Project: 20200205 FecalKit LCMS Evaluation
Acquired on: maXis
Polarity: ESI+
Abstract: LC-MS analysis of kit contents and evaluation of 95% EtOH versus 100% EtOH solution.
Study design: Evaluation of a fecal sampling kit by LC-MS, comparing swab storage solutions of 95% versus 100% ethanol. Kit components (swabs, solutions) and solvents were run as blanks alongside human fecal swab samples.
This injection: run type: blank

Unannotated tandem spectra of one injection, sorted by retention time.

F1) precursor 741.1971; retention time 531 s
m/e:
147.0424, 149.0219, 207.0137, 221.0674, 225.0251, 239.0793, 266.9879, 281.0367, 282.0354, 299.0494, 300.0517, 301.0521, 342.0055, 344.9632, 355.0601, 359.0221, 360.0202, 415.0265, 417.0241, 429.0838, 503.1027, 505.0989
Rel. Int.:
24, 30, 20, 15, 28, 27, 34, 96, 19, 100, 26, 16, 14, 18, 41, 45, 23, 32, 15, 40, 44, 19

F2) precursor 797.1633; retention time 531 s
m/e:
83.0184, 149.0232, 157.0747, 178.9813, 192.9631, 195.0811, 205.0666, 209.0593, 225.2196, 267.1089, 331.0643, 338.1521, 359.1333, 544.0029, 593.3868, 627.0281, 655.5854, 658.8180, 759.7007, 794.5714, 795.6022, 797.1628
Rel. Int.:
13, 13, 17, 50, 29, 15, 17, 23, 13, 14, 16, 14, 15, 18, 14, 15, 14, 14, 16, 19, 14, 100

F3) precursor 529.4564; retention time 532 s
m/e:
153.0224, 158.9394, 177.0711, 182.0511, 190.8822, 193.0664, 212.0798, 226.9432, 253.0563, 270.2299, 321.1563, 326.1583, 360.7873, 383.2409, 425.2019, 430.9718, 499.6991, 526.2385, 527.2616, 527.3096, 527.4365, 529.4549
Rel. Int.:
4, 6, 4, 7, 6, 7, 4, 4, 5, 4, 5, 4, 4, 5, 5, 4, 4, 7, 9, 12, 16, 100

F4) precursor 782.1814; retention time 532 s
m/e:
122.0047, 122.0682, 124.0613, 178.9807, 179.9832, 197.0668, 223.0498, 253.0860, 268.9796, 270.9802, 351.1841, 357.0674, 359.0205, 367.1585, 372.0897, 373.1078, 505.1011, 665.5721, 706.8765, 779.6742, 780.4935, 782.1911
Rel. Int.:
3, 4, 3, 5, 5, 4, 4, 3, 4, 4, 3, 3, 4, 5, 4, 3, 3, 8, 3, 3, 4, 100

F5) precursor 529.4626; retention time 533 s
m/e:
87.0130, 120.9846, 151.0902, 161.1045, 179.0848, 181.0680, 182.0380, 193.1052, 221.0958, 320.1406, 325.1647, 342.1900, 399.9136, 431.1652, 455.2213, 475.4063, 508.3590, 526.2794, 527.2324, 527.4432, 527.5240, 529.4611
Rel. Int.:
9, 9, 10, 8, 9, 18, 10, 8, 8, 8, 9, 8, 8, 9, 9, 11, 10, 9, 8, 53, 25, 100

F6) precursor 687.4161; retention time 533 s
m/e:
136.9856, 152.9804, 170.9952, 197.0613, 217.0607, 381.1703, 389.2845, 391.3065, 392.2978, 407.2949, 408.2938, 409.2951, 517.1873, 549.4739, 643.5879, 667.5925, 684.6197, 685.3380, 685.4362, 685.5081, 685.6132, 687.4167
Rel. Int.:
9, 10, 8, 5, 5, 5, 9, 5, 5, 36, 17, 14, 4, 5, 10, 8, 12, 10, 17, 6, 17, 100

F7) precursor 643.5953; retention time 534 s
m/e:
118.9713, 120.9876, 124.9969, 136.9832, 152.9798, 170.9919, 178.9821, 179.9829, 194.9776, 213.9973, 263.0749, 269.1166, 281.0959, 329.1641, 365.1936, 366.1852, 391.3009, 407.2963, 626.9947, 640.6292, 641.3269, 643.5862
Rel. Int.:
16, 61, 14, 72, 53, 15, 24, 15, 14, 9, 19, 8, 10, 8, 12, 14, 39, 10, 11, 10, 21, 100

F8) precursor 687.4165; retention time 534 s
m/e:
118.9700, 136.9844, 138.9786, 152.9798, 154.9757, 170.9940, 197.0594, 207.0713, 305.1254, 330.3224, 389.2795, 407.2935, 408.2936, 409.2990, 441.1949, 643.5942, 684.6152, 685.3566, 685.4329, 685.5359, 685.6188, 687.4172
Rel. Int.:
5, 22, 6, 14, 9, 7, 5, 5, 4, 4, 7, 40, 13, 13, 5, 13, 14, 5, 19, 9, 15, 100

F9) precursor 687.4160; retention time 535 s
m/e:
118.9684, 120.9876, 136.9833, 137.0318, 138.9804, 152.9824, 181.0704, 375.2887, 389.2776, 391.2911, 397.2866, 407.2924, 408.2927, 409.2815, 445.1068, 669.5938, 684.6194, 685.3369, 685.4424, 685.5397, 685.6207, 687.4166
Rel. Int.:
6, 20, 37, 6, 18, 7, 7, 6, 8, 8, 8, 41, 20, 14, 6, 6, 31, 11, 44, 7, 28, 100

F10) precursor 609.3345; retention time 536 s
m/e:
83.0432, 151.0466, 157.0712, 169.0673, 181.0603, 193.9973, 215.0262, 226.9350, 249.1020, 251.1088, 267.0652, 278.1379, 284.2514, 357.1627, 589.4651, 606.3345, 607.3156, 607.3683, 607.4132, 607.4982, 607.7148, 609.3372
Rel. Int.:
2, 2, 2, 4, 4, 2, 2, 2, 2, 2, 2, 2, 2, 2, 3, 3, 11, 3, 3, 4, 3, 100

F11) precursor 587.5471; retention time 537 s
m/e:
123.0165, 163.0506, 177.1074, 182.0737, 184.8723, 205.0687, 234.1044, 237.1236, 239.0722, 251.1083, 267.1093, 310.2935, 321.1029, 329.1609, 344.2160, 345.1424, 363.2372, 529.4543, 558.0134, 585.2899, 585.4796, 587.5482
Rel. Int.:
10, 13, 13, 7, 11, 7, 7, 7, 8, 14, 8, 7, 7, 14, 7, 8, 7, 8, 9, 8, 7, 100

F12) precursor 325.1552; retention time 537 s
m/e:
109.0401, 121.0415, 123.0140, 137.0307, 150.0478, 154.1002, 163.0588, 164.0565, 172.0546, 186.0310, 196.1586, 208.0888, 225.0689, 237.0753, 241.0004, 253.0845, 279.1743, 285.9029, 309.2289, 323.1364, 323.1745, 325.1518
Rel. Int.:
24, 28, 27, 27, 27, 25, 23, 25, 25, 25, 25, 25, 32, 39, 23, 24, 23, 30, 27, 95, 44, 100

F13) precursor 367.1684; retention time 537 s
m/e:
80.9152, 123.0146, 128.1230, 136.8529, 137.0317, 152.9922, 163.0527, 180.0563, 181.0745, 191.0467, 221.1053, 237.0951, 293.1306, 307.1773, 331.3186, 349.3324, 351.1470, 365.1249, 365.1582, 365.1907, 365.2244, 367.1649
Rel. Int.:
24, 20, 12, 11, 23, 9, 19, 10, 9, 14, 11, 31, 14, 11, 12, 19, 10, 25, 28, 47, 29, 100

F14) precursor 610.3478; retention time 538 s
m/e:
122.0085, 178.0733, 195.0818, 219.0803, 224.0799, 237.1063, 245.1097, 247.1576, 251.1152, 309.1225, 311.1420, 322.1305, 329.1573, 364.1763, 367.1657, 409.2683, 439.2032, 453.2529, 607.3389, 607.4295, 608.3483, 610.3432
Rel. Int.:
6, 9, 6, 10, 7, 7, 8, 8, 6, 10, 12, 10, 10, 7, 7, 6, 7, 6, 10, 10, 9, 100

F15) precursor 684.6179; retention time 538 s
m/e:
118.9717, 120.9873, 123.0565, 136.9844, 138.9804, 152.9803, 170.9937, 190.0973, 194.9745, 339.0937, 381.1663, 389.2910, 391.2859, 407.2957, 408.2901, 409.2924, 434.3202, 629.6037, 643.5869, 667.5072, 669.5685, 684.6084
Rel. Int.:
16, 20, 11, 67, 13, 23, 16, 9, 14, 9, 10, 16, 11, 100, 21, 42, 10, 9, 18, 10, 12, 90

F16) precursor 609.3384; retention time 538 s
m/e:
137.0341, 137.0664, 175.0081, 175.0943, 176.1474, 191.0496, 215.0052, 230.0995, 231.1105, 231.9413, 251.1238, 277.1254, 283.2503, 293.1252, 387.2058, 457.3703, 550.2722, 606.4031, 607.2686, 607.3316, 607.4161, 609.3387
Rel. Int.:
2, 2, 2, 3, 2, 2, 2, 3, 2, 2, 3, 4, 5, 3, 3, 2, 2, 3, 4, 11, 4, 100

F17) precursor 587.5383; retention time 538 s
m/e:
111.0543, 121.0733, 123.0545, 124.0205, 134.9796, 177.1033, 181.0726, 191.0592, 227.9634, 235.0887, 250.8410, 254.1112, 263.1538, 297.1180, 311.2817, 337.1666, 365.1991, 368.1809, 410.2590, 525.2982, 541.0526, 585.2904
Rel. Int.:
24, 25, 28, 23, 23, 21, 26, 26, 25, 30, 27, 21, 46, 26, 31, 22, 22, 22, 25, 24, 24, 100

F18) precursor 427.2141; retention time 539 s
m/e:
83.0603, 123.0144, 135.0506, 137.0336, 139.0572, 177.0659, 177.1004, 192.0500, 207.0769, 237.0915, 239.0296, 241.2095, 251.0779, 257.0796, 279.1448, 293.0815, 293.2004, 387.2198, 395.2115, 425.1623, 425.2073, 425.2499
Rel. Int.:
16, 25, 14, 24, 12, 19, 12, 14, 12, 17, 11, 11, 21, 11, 14, 12, 11, 11, 12, 28, 100, 40

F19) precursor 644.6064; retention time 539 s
m/e:
118.9727, 120.9869, 121.9874, 136.9845, 137.9851, 152.9831, 154.9994, 178.9827, 179.9828, 181.0646, 193.1376, 217.0590, 281.1066, 282.0962, 285.1192, 341.1444, 365.1897, 366.1879, 391.2963, 560.4079, 642.2826, 642.5148
Rel. Int.:
13, 94, 26, 100, 17, 61, 17, 26, 12, 16, 10, 11, 14, 13, 14, 11, 12, 17, 54, 12, 12, 26

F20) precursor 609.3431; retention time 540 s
m/e:
109.0756, 111.0900, 123.0919, 137.1072, 166.0713, 179.0863, 203.0846, 209.0641, 213.1286, 221.1697, 255.0979, 275.1527, 283.2262, 291.1021, 365.1897, 374.1903, 391.1471, 450.3104, 525.3173, 547.4020, 607.3497, 609.3394
Rel. Int.:
2, 2, 2, 2, 2, 2, 2, 2, 2, 2, 2, 2, 2, 2, 2, 2, 2, 2, 2, 2, 4, 100

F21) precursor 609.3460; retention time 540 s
m/e:
123.0166, 155.9998, 191.0543, 209.0619, 213.1182, 231.2007, 255.1367, 283.2531, 317.0845, 338.0766, 339.4012, 379.2189, 409.2181, 445.0500, 517.2402, 562.2942, 564.2204, 587.3766, 607.2708, 607.3176, 607.3974, 609.3401
Rel. Int.:
3, 2, 2, 3, 2, 2, 3, 2, 2, 3, 2, 2, 2, 2, 2, 3, 2, 2, 6, 7, 4, 100

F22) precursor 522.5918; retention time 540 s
m/e:
166.0368, 179.0602, 190.8800, 205.0687, 222.0766, 239.1048, 251.0749, 255.1037, 265.1298, 270.2926, 281.0419, 281.1216, 291.1041, 297.1213, 298.3333, 325.1592, 387.1579, 394.1179, 442.8005, 483.3537, 520.2782, 522.5953
Rel. Int.:
4, 2, 4, 3, 3, 4, 3, 3, 4, 3, 2, 3, 3, 5, 11, 3, 3, 3, 3, 3, 3, 100

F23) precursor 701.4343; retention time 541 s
m/e:
178.9798, 223.1226, 225.0292, 231.0053, 284.8054, 284.9988, 293.1231, 296.1340, 335.2865, 355.0612, 356.0631, 371.0906, 374.3240, 445.1148, 543.4537, 641.5651, 643.5885, 698.8903, 699.3641, 699.4686, 699.5220, 701.4338
Rel. Int.:
14, 13, 15, 13, 11, 15, 13, 11, 11, 15, 12, 16, 11, 36, 13, 13, 11, 11, 24, 16, 15, 100

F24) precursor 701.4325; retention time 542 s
m/e:
124.0604, 178.9894, 205.0344, 223.0521, 253.0885, 253.1037, 329.1534, 340.9869, 343.9968, 347.0002, 353.1547, 355.0674, 372.0946, 397.1695, 446.1251, 477.2890, 497.2786, 552.9206, 699.3747, 699.5402, 699.6238, 701.4319
Rel. Int.:
4, 4, 7, 6, 6, 6, 4, 5, 4, 5, 5, 4, 7, 7, 9, 4, 4, 6, 9, 4, 7, 100

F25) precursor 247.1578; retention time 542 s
m/e:
124.0611, 125.0639, 148.0630
Rel. Int.:
100, 10, 8

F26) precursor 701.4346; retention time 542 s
m/e:
82.9162, 101.0291, 123.0139, 163.0874, 179.0512, 181.0626, 212.9626, 223.0487, 229.0021, 253.1284, 266.9903, 277.1331, 285.0070, 362.9865, 383.1926, 401.1723, 415.1453, 439.2443, 449.2948, 528.4520, 699.5629, 701.4317
Rel. Int.:
4, 4, 7, 4, 3, 5, 4, 4, 3, 5, 3, 3, 3, 4, 3, 4, 3, 8, 5, 3, 5, 100

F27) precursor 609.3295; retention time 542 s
m/e:
141.0631, 145.1181, 153.0296, 161.0724, 179.0469, 179.0825, 181.0590, 195.0764, 198.9729, 242.1161, 251.0760, 297.1252, 462.1325, 543.5219, 548.3362, 550.3651, 606.4014, 607.2653, 607.3176, 607.3971, 607.4430, 607.4777
Rel. Int.:
24, 23, 30, 23, 24, 26, 23, 26, 23, 24, 23, 27, 25, 28, 27, 32, 30, 29, 100, 36, 29, 27

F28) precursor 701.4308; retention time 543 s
m/e:
85.0331, 147.0443, 149.0244, 153.0659, 195.0877, 196.9551, 197.0652, 209.0842, 349.1541, 355.0567, 356.0602, 371.0902, 403.1994, 461.3546, 643.6082, 697.6543, 698.5432, 699.3565, 699.4120, 699.5685, 699.6132, 701.4360
Rel. Int.:
3, 4, 3, 3, 3, 3, 3, 4, 3, 4, 3, 5, 3, 4, 3, 3, 5, 3, 4, 4, 3, 100

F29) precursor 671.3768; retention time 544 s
m/e:
120.9861, 136.9852, 171.0217, 181.0676, 283.2571, 311.2830, 339.2173, 340.2215, 357.1374, 389.2933, 507.4171, 508.4142, 543.5366, 616.0141, 633.2770, 644.5983, 645.5977, 646.5927, 668.6215, 669.3417, 669.5266, 671.3830
Rel. Int.:
13, 19, 11, 13, 12, 13, 17, 13, 11, 13, 40, 21, 11, 11, 11, 25, 25, 11, 18, 13, 81, 100

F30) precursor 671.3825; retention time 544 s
m/e:
120.9863, 122.9854, 139.0932, 178.9791, 255.1171, 284.2594, 311.2838, 312.2901, 327.1316, 339.2168, 387.1477, 428.8884, 507.4127, 508.4130, 555.4684, 627.5850, 645.5936, 668.3654, 668.4489, 669.3366, 669.5234, 671.3818
Rel. Int.:
8, 12, 7, 7, 10, 8, 12, 13, 6, 12, 7, 8, 21, 7, 7, 7, 15, 7, 10, 24, 47, 100

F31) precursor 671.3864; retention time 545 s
m/e:
120.9855, 121.9833, 123.0165, 181.0611, 191.0494, 210.9727, 238.9884, 253.0889, 269.1238, 283.2465, 339.2211, 355.1595, 483.2432, 507.4130, 508.4128, 601.4802, 645.5930, 668.5150, 668.6252, 669.3375, 669.5189, 671.3853
Rel. Int.:
9, 7, 10, 8, 5, 6, 5, 6, 5, 5, 14, 6, 6, 20, 8, 6, 15, 5, 6, 10, 27, 100

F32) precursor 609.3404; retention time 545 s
m/e:
109.0726, 124.0217, 126.0415, 137.0108, 191.0483, 207.0791, 209.1100, 230.9815, 241.1125, 277.0900, 298.1247, 310.8255, 337.9248, 347.0985, 384.9531, 419.3121, 568.9704, 593.4581, 607.2779, 607.3158, 607.3797, 609.3398
Rel. Int.:
3, 3, 3, 2, 2, 2, 2, 3, 2, 3, 3, 3, 2, 5, 3, 2, 2, 2, 3, 20, 4, 100

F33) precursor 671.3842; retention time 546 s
m/e:
120.9856, 136.9849, 137.0323, 197.0632, 237.0950, 255.0786, 311.1355, 311.2828, 329.1425, 339.2184, 340.2205, 354.0787, 410.1354, 507.4173, 508.4127, 625.9894, 645.5940, 668.5524, 668.6168, 669.3428, 669.5236, 671.3862
Rel. Int.:
6, 4, 4, 4, 4, 3, 4, 5, 4, 10, 10, 3, 3, 8, 6, 4, 4, 4, 6, 4, 27, 100

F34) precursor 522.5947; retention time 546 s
m/e:
123.0145, 146.9822, 162.0662, 163.0478, 169.0827, 193.0650, 195.0813, 255.0984, 256.2898, 267.0276, 270.3025, 271.3100, 291.1484, 298.3332, 343.1770, 349.1814, 353.2057, 437.2263, 463.2710, 520.2685, 520.5807, 522.5932
Rel. Int.:
3, 3, 3, 5, 3, 3, 3, 3, 3, 2, 4, 3, 3, 9, 3, 3, 3, 3, 2, 3, 3, 100

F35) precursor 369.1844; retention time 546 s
m/e:
95.0567, 123.0182, 137.0324, 146.9898, 165.0325, 179.0489, 197.0567, 203.0911, 206.1015, 219.0827, 221.0951, 234.1072, 240.9545, 309.1538, 309.1986, 311.1335, 323.1330, 331.3328, 335.1654, 367.1291, 367.1732, 369.1816
Rel. Int.:
12, 16, 18, 11, 21, 15, 11, 12, 13, 11, 22, 12, 12, 12, 14, 14, 14, 12, 13, 13, 33, 100

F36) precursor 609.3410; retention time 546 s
m/e:
124.0638, 127.9825, 137.0344, 163.0496, 195.0775, 299.1018, 300.9865, 309.1229, 309.1631, 325.1399, 339.1305, 350.1834, 365.2200, 443.1545, 461.2400, 606.4387, 606.4728, 607.1934, 607.3159, 607.3797, 607.4822, 609.3390
Rel. Int.:
2, 2, 4, 2, 2, 2, 2, 2, 2, 2, 2, 2, 2, 2, 2, 2, 3, 2, 7, 4, 4, 100

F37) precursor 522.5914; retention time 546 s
m/e:
132.9599, 158.9402, 180.0506, 222.0805, 223.0718, 239.1098, 270.3012, 279.1024, 293.1486, 298.3291, 305.1413, 321.1960, 333.2213, 352.1970, 405.1435, 448.8471, 457.8003, 465.1864, 482.2555, 519.3262, 520.5919, 522.5948
Rel. Int.:
3, 2, 2, 2, 2, 3, 4, 4, 3, 5, 2, 3, 2, 2, 3, 2, 2, 2, 2, 2, 2, 100

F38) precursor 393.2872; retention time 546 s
m/e:
99.0367, 115.0523, 163.0557, 164.9932, 165.0703, 194.0717, 203.0921, 205.0343, 205.1008, 218.1030, 221.0618, 226.9354, 231.0409, 237.1019, 275.1505, 335.2000, 346.9763, 391.1314, 391.1605, 391.1987, 391.2567, 393.2896
Rel. Int.:
9, 9, 9, 14, 9, 11, 9, 9, 9, 9, 9, 13, 10, 11, 9, 12, 11, 12, 10, 18, 26, 100

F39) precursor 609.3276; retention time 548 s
m/e:
137.0312, 139.0480, 147.0955, 149.1110, 167.0937, 197.0599, 201.0447, 211.0766, 262.0732, 263.1115, 265.0890, 293.1155, 306.9755, 308.1372, 321.9495, 323.1208, 326.1728, 338.1868, 483.2460, 591.5512, 606.3944, 607.3256
Rel. Int.:
30, 27, 30, 31, 36, 34, 27, 51, 30, 55, 27, 33, 34, 38, 29, 33, 28, 27, 32, 31, 30, 100

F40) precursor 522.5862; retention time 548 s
m/e:
95.0176, 123.0198, 180.9772, 197.0655, 233.0952, 235.1108, 237.0966, 270.3015, 277.1209, 284.3194, 296.3222, 298.3407, 309.1166, 309.1968, 323.1027, 327.1579, 333.1927, 363.2390, 461.3349, 465.1339, 465.2777, 519.1964
Rel. Int.:
21, 31, 24, 20, 20, 30, 23, 100, 22, 22, 25, 56, 26, 22, 19, 19, 20, 21, 26, 22, 28, 20

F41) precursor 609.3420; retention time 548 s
m/e:
123.0155, 137.0702, 265.0950, 271.1164, 272.9343, 279.1085, 279.1825, 295.1263, 309.0704, 311.2797, 329.1509, 347.1691, 351.1782, 367.1633, 369.1924, 479.2530, 555.9051, 591.5089, 606.3940, 607.3205, 607.3834, 609.3379
Rel. Int.:
3, 3, 2, 2, 2, 3, 3, 2, 2, 2, 4, 2, 3, 3, 2, 2, 2, 3, 2, 12, 7, 100

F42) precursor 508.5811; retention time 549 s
m/e:
123.0152, 249.0979, 256.2837, 284.3194, 508.5783
Rel. Int.:
1, 1, 1, 4, 100

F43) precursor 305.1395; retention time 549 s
m/e:
80.9154, 99.0158, 109.0088, 109.0407, 129.0903, 131.9922, 138.8812, 151.0228, 162.0838, 181.0895, 182.9821, 203.0689, 221.0788, 233.0250, 245.0954, 249.1710, 259.1117, 261.1357, 262.1337, 287.1880, 289.0994, 302.9053
Rel. Int.:
100, 53, 48, 32, 42, 53, 34, 32, 56, 55, 44, 42, 37, 42, 47, 53, 50, 63, 35, 37, 42, 64

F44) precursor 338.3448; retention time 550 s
m/e:
83.0167, 83.0537, 85.0703, 95.0565, 97.0711, 100.0462, 109.0739, 111.0529, 111.0899, 114.0667, 121.0767, 123.0908, 181.1383, 184.1526, 198.1658, 233.2084, 237.0992, 240.2185, 254.2306, 303.2906, 321.3054, 322.3070
Rel. Int.:
19, 51, 27, 65, 27, 38, 33, 22, 37, 20, 26, 21, 24, 18, 25, 25, 20, 33, 28, 45, 100, 45

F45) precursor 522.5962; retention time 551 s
m/e:
90.0626, 123.0100, 175.0085, 211.0739, 268.2888, 298.3391, 307.1432, 355.1733, 359.1942, 381.1815, 391.2433, 434.2119, 449.2076, 459.3471, 463.1316, 505.0623, 509.4125, 510.3808, 519.3609, 520.4989, 520.5799, 522.5937
Rel. Int.:
2, 3, 2, 2, 2, 6, 2, 2, 2, 2, 2, 2, 2, 2, 2, 2, 2, 2, 2, 2, 2, 100

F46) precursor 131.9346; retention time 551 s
m/e:
86.0665, 103.9299, 121.9403, 131.9366
Rel. Int.:
15, 12, 100, 43

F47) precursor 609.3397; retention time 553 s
m/e:
141.0608, 223.0735, 231.0441, 253.0930, 256.1153, 293.1221, 293.1538, 295.1396, 296.3298, 332.1768, 338.2603, 365.1875, 409.1736, 412.1292, 539.2973, 607.2114, 607.2588, 607.3128, 607.3581, 607.4141, 607.5169, 609.3377
Rel. Int.:
2, 2, 3, 2, 2, 2, 3, 2, 2, 2, 2, 2, 2, 2, 2, 2, 3, 11, 4, 2, 2, 100

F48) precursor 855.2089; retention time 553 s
m/e:
111.0171, 151.0787, 197.0587, 211.0763, 214.8141, 266.9984, 281.0400, 296.1884, 355.0531, 356.0660, 415.2582, 447.1098, 471.2474, 481.2463, 519.2828, 557.3844, 748.3638, 829.3870, 852.6301, 853.5150, 853.6682, 855.2130
Rel. Int.:
9, 9, 16, 10, 9, 8, 11, 8, 18, 11, 10, 12, 9, 11, 9, 9, 8, 10, 10, 10, 17, 100

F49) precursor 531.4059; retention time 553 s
m/e:
121.0765, 176.9676, 178.0746, 178.9408, 178.9813, 192.9960, 193.0653, 196.9906, 267.1103, 280.0851, 284.1111, 307.1854, 338.0245, 361.0222, 367.1736, 385.1707, 391.2434, 528.2787, 529.2250, 529.2593, 529.4415, 531.4048
Rel. Int.:
13, 12, 11, 12, 27, 32, 13, 18, 31, 20, 12, 14, 14, 11, 12, 12, 12, 12, 19, 16, 15, 100

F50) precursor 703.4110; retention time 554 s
m/e:
147.0954, 181.0608, 238.9535, 255.1197, 267.1154, 363.1647, 383.2783, 439.1975, 495.2583, 497.2770, 539.3156, 607.3934, 664.4553, 671.3809, 672.3804, 673.3906, 701.3443, 701.3950, 701.4380, 701.5574, 701.6154, 703.4092
Rel. Int.:
12, 11, 11, 18, 11, 16, 10, 17, 23, 16, 11, 20, 14, 100, 46, 13, 13, 17, 25, 19, 12, 83

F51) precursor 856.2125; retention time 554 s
m/e:
132.9630, 225.0236, 225.0851, 299.0580, 301.0463, 355.0615, 357.0576, 371.0889, 372.0855, 373.0915, 423.2371, 445.1153, 446.1187, 447.1096, 470.2939, 818.2142, 852.6008, 853.2221, 853.5110, 853.6164, 853.7694, 856.2084
Rel. Int.:
6, 6, 5, 8, 4, 8, 11, 5, 7, 14, 5, 5, 5, 7, 5, 5, 5, 6, 5, 6, 13, 100

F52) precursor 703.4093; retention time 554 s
m/e:
124.0595, 239.0696, 255.1055, 285.0018, 341.1519, 355.0593, 359.0187, 483.2265, 495.2581, 530.4172, 552.3531, 645.3707, 665.4711, 671.3829, 672.3868, 673.3821, 700.5595, 701.4180, 701.5157, 701.5724, 701.6278, 703.4143
Rel. Int.:
12, 9, 12, 12, 8, 14, 9, 8, 13, 8, 11, 16, 11, 97, 36, 13, 9, 25, 16, 25, 9, 100

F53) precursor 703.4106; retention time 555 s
m/e:
169.0280, 179.0474, 209.0081, 223.0734, 235.1293, 326.1685, 495.2634, 496.2569, 641.4503, 645.3698, 646.3826, 652.5542, 671.3893, 672.3901, 673.3879, 685.4157, 686.3922, 700.5380, 701.4567, 701.5779, 701.6305, 703.4168
Rel. Int.:
13, 25, 12, 11, 15, 11, 11, 11, 15, 18, 14, 12, 100, 60, 22, 16, 12, 11, 22, 14, 18, 83

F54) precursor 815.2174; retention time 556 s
m/e:
123.0556, 147.0430, 149.0226, 178.9812, 221.0662, 239.0801, 240.0836, 266.9849, 281.0357, 282.0310, 299.0489, 326.9547, 355.0615, 356.0616, 357.0595, 400.9828, 429.0750, 430.0813, 503.0993, 577.1282, 813.6695, 813.7108
Rel. Int.:
8, 13, 10, 12, 12, 24, 8, 19, 30, 10, 41, 17, 100, 39, 16, 9, 17, 9, 16, 16, 12, 14

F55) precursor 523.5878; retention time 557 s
m/e:
123.0159, 139.0554, 181.0624, 195.0774, 237.0924, 255.1490, 267.1259, 270.3028, 295.0934, 295.1347, 298.3366, 307.1456, 336.6840, 348.1421, 349.2046, 351.1739, 365.7931, 476.2532, 520.2982, 521.2645, 521.3247, 521.5748
Rel. Int.:
25, 19, 48, 27, 25, 20, 21, 100, 23, 22, 66, 21, 20, 21, 28, 20, 20, 20, 23, 56, 52, 20

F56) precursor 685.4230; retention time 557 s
m/e:
120.9884, 123.0158, 136.9837, 137.9842, 152.9825, 154.9760, 154.9981, 163.0909, 170.9947, 175.0393, 369.1812, 371.2777, 389.2864, 391.3004, 407.2909, 408.2941, 409.2894, 410.3120, 667.5923, 682.3898, 683.3574, 683.5482
Rel. Int.:
14, 16, 69, 14, 40, 19, 26, 12, 16, 15, 12, 12, 19, 18, 100, 28, 24, 15, 12, 16, 22, 13

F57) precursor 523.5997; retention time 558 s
m/e:
80.9156, 123.0129, 137.0333, 193.0629, 205.0356, 207.1694, 223.1129, 270.3026, 283.1462, 298.3392, 327.1460, 351.1761, 352.1702, 409.1810, 468.1926, 481.2367, 508.4019, 520.3427, 520.5801, 521.2275, 521.2778, 523.5963
Rel. Int.:
5, 6, 5, 5, 4, 4, 5, 18, 4, 4, 4, 6, 4, 4, 5, 4, 5, 4, 7, 4, 8, 100

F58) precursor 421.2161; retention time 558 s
m/e:
83.0155, 121.0370, 123.0144, 124.0606, 131.9534, 182.0701, 203.0831, 209.0615, 221.0983, 235.0855, 261.1011, 277.1276, 293.1293, 319.2412, 348.2240, 363.0916, 363.1729, 373.1319, 419.1949, 419.2547, 419.3026, 421.2189
Rel. Int.:
16, 19, 15, 17, 18, 16, 19, 16, 18, 16, 16, 20, 39, 17, 18, 16, 20, 16, 31, 18, 26, 100

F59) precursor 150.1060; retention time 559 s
m/e:
105.0402, 122.0691, 123.0776, 124.0527, 150.1056
Rel. Int.:
4, 16, 3, 3, 100

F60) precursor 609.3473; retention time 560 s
m/e:
123.0133, 179.0530, 211.1141, 250.1646, 251.0850, 273.0547, 281.1286, 293.1213, 313.1203, 318.1680, 323.2052, 331.1862, 367.1502, 377.1071, 423.1789, 429.2373, 606.3465, 607.3220, 607.3848, 607.4531, 607.4855, 609.3384
Rel. Int.:
3, 2, 2, 2, 2, 2, 3, 3, 2, 2, 2, 3, 2, 2, 2, 2, 3, 8, 3, 3, 3, 100

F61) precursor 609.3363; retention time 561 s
m/e:
165.0309, 186.1102, 211.0767, 221.0942, 237.0919, 257.2122, 265.0818, 277.1530, 335.1355, 347.2175, 349.1500, 349.1968, 355.1523, 379.1531, 432.2403, 522.4470, 563.5486, 606.4026, 607.2702, 607.3271, 607.5285, 609.3399
Rel. Int.:
3, 1, 2, 2, 4, 2, 2, 1, 2, 2, 2, 2, 2, 2, 2, 2, 2, 2, 3, 13, 3, 100

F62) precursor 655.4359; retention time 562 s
m/e:
123.0153, 198.0726, 267.1046, 272.1122, 291.2223, 309.1522, 333.1573, 337.1075, 351.2053, 375.2166, 379.2814, 381.1378, 424.2811, 438.2253, 444.9286, 445.2690, 446.3102, 460.2871, 652.2911, 653.3172, 653.3561, 655.4332
Rel. Int.:
18, 9, 10, 8, 8, 7, 9, 8, 9, 7, 10, 13, 10, 10, 8, 31, 10, 54, 8, 11, 23, 100

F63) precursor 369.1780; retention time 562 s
m/e:
123.0138, 124.0213, 125.0403, 129.0311, 137.1091, 147.0967, 153.0722, 179.0856, 181.0591, 197.0633, 219.0890, 238.1074, 247.0884, 249.1320, 251.0728, 257.1424, 285.0015, 307.1768, 310.1585, 367.1313, 367.1981, 369.1781
Rel. Int.:
56, 15, 10, 9, 12, 11, 17, 9, 17, 12, 9, 9, 9, 9, 11, 9, 12, 12, 9, 11, 40, 100
